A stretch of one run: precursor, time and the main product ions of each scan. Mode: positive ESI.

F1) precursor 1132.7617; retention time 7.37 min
104.104  7 / 125.060  4 / 184.073  5 / 524.370  100 / 525.371  40 /
526.375  11 / 546.352  10 / 547.364  5

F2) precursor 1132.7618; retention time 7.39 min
104.107  22 / 184.069  13 / 205.069  7 / 385.349  7 / 508.365  7 /
524.371  100 / 525.374  41 / 526.370  15 / 546.356  19 / 547.365  15

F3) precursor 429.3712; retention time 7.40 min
85.026  7 / 107.050  6 / 123.115  6 / 137.097  15 / 163.067  6 /
165.091  100 / 166.097  7 / 169.134  6 / 205.123  14 / 307.224  5

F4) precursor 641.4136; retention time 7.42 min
109.124  6 / 165.091  100 / 166.097  6 / 167.067  6 / 196.117  5 /
217.024  5 / 322.015  11 / 429.380  5 / 465.362  11 / 469.360  14

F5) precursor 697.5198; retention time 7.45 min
97.102  6 / 104.111  7 / 123.083  8 / 232.070  6 / 306.276  16 /
372.241  7 / 481.268  8 / 554.440  8 / 695.508  16 / 697.519  100

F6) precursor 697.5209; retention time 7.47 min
116.109  2 / 133.085  2 / 277.217  3 / 280.229  2 / 306.275  7 /
311.276  2 / 553.314  2 / 695.549  2 / 695.599  2 / 697.522  100

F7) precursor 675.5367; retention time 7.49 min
95.085  9 / 105.073  13 / 145.104  9 / 184.064  10 / 261.220  20 /
262.228  9 / 279.231  100 / 280.234  20 / 297.244  19 / 311.261  12

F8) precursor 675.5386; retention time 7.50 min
95.088  9 / 109.068  7 / 149.136  7 / 161.133  9 / 243.208  10 /
261.221  12 / 279.231  100 / 280.233  18 / 297.241  26 / 329.274  12

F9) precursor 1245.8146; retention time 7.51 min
165.091  61 / 166.092  12 / 204.089  5 / 213.164  5 / 429.371  100 /
430.375  22 / 431.377  11 / 587.390  5 / 605.403  25 / 606.410  13

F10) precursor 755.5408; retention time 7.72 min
126.019  5 / 184.073  13 / 376.250  4 / 377.264  18 / 378.263  6 /
401.265  100 / 402.271  26 / 403.277  5

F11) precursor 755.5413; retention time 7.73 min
184.076  13 / 306.281  6 / 377.265  13 / 378.271  6 / 401.265  100 /
402.270  38 / 753.508  4

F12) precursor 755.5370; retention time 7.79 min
184.072  15 / 223.155  4 / 306.276  7 / 377.265  19 / 378.270  6 /
401.265  100 / 402.269  19

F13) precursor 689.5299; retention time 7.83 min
335.256  26 / 336.258  7 / 377.265  100 / 378.270  23

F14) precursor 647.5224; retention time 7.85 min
332.235  5 / 335.258  100 / 336.258  19 / 471.377  17 / 472.386  9

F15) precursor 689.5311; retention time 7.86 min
335.257  25 / 336.262  5 / 365.233  4 / 377.264  100 / 378.269  24 /
379.280  6

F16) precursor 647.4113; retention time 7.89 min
171.115  8 / 181.012  8 / 332.224  13 / 335.255  100 / 336.260  26 /
471.380  61 / 472.382  23 / 473.382  9 / 645.412  8 / 647.414  22

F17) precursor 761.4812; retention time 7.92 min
184.074  26 / 185.072  4 / 319.188  3 / 437.256  3 / 618.412  4 /
664.422  6 / 665.421  4 / 717.445  8 / 759.439  4 / 761.481  100

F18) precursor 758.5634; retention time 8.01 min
86.090  5 / 89.061  6 / 122.036  5 / 133.086  5 / 184.072  100 /
185.075  10 / 324.806  5 / 431.246  6 / 566.341  5 / 756.504  7

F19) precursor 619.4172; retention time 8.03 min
149.133  25 / 165.158  16 / 310.992  17 / 331.955  28 / 393.975  39 /
413.976  27 / 477.987  34 / 539.947  24 / 540.009  100 / 558.023  33

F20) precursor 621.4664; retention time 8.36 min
307.229  10 / 337.236  67 / 338.236  14 / 393.971  23 / 455.981  23 /
477.980  25 / 540.002  62 / 541.021  12 / 558.011  26 / 621.466  100

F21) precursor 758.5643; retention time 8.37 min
95.086  6 / 98.984  5 / 133.087  17 / 163.055  7 / 184.072  100 /
185.077  9 / 263.101  5 / 383.259  6 / 461.380  5 / 657.501  6

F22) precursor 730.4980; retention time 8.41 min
147.104  5 / 184.078  18 / 229.095  5 / 282.272  6 / 287.840  5 /
295.225  6 / 306.279  100 / 307.285  12 / 329.278  5 / 657.456  5

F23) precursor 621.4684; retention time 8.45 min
337.240  35 / 393.975  20 / 413.977  20 / 415.974  16 / 475.992  21 /
477.991  43 / 540.009  100 / 541.004  12 / 558.017  25 / 621.472  50

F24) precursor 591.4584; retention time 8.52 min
93.069  5 / 101.062  4 / 163.145  4 / 195.063  4 / 293.151  5 /
293.209  43 / 294.213  10 / 321.241  19 / 322.244  8 / 591.458  100

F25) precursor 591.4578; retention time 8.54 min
93.071  5 / 184.073  9 / 184.886  5 / 293.210  21 / 294.212  10 /
321.239  32 / 322.242  7 / 533.264  10 / 588.558  4 / 591.462  100

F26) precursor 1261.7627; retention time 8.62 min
179.130  5 / 204.088  16 / 366.141  100 / 367.137  10 / 368.143  7 /
455.342  4 / 573.534  4

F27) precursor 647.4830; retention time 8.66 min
95.084  10 / 184.067  9 / 303.238  8 / 333.235  23 / 337.234  100 /
351.243  9 / 367.243  7 / 645.419  8 / 645.471  15 / 647.486  43

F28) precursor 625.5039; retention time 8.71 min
111.121  5 / 185.083  5 / 393.967  11 / 477.986  7 / 539.997  5 /
541.006  5 / 558.036  9 / 621.953  8 / 622.029  100 / 623.035  27

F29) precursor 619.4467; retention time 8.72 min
393.977  14 / 415.971  20 / 455.972  15 / 475.993  18 / 477.986  34 /
540.002  100 / 541.006  18 / 558.018  25 / 617.423  17 / 619.454  16

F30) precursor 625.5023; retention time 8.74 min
109.103  5 / 223.061  5 / 261.225  7 / 295.223  5 / 299.113  5 /
393.968  5 / 512.061  5 / 540.013  12 / 622.031  100 / 623.039  29

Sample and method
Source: Mus musculus
MS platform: maXis
Material: feces
Background: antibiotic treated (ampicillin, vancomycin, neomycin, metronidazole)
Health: healthy
Treatment: vehicle gavage
Extract: methanol-water (7:3)
Method: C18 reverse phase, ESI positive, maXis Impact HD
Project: Antibiotic Mice All Tissue
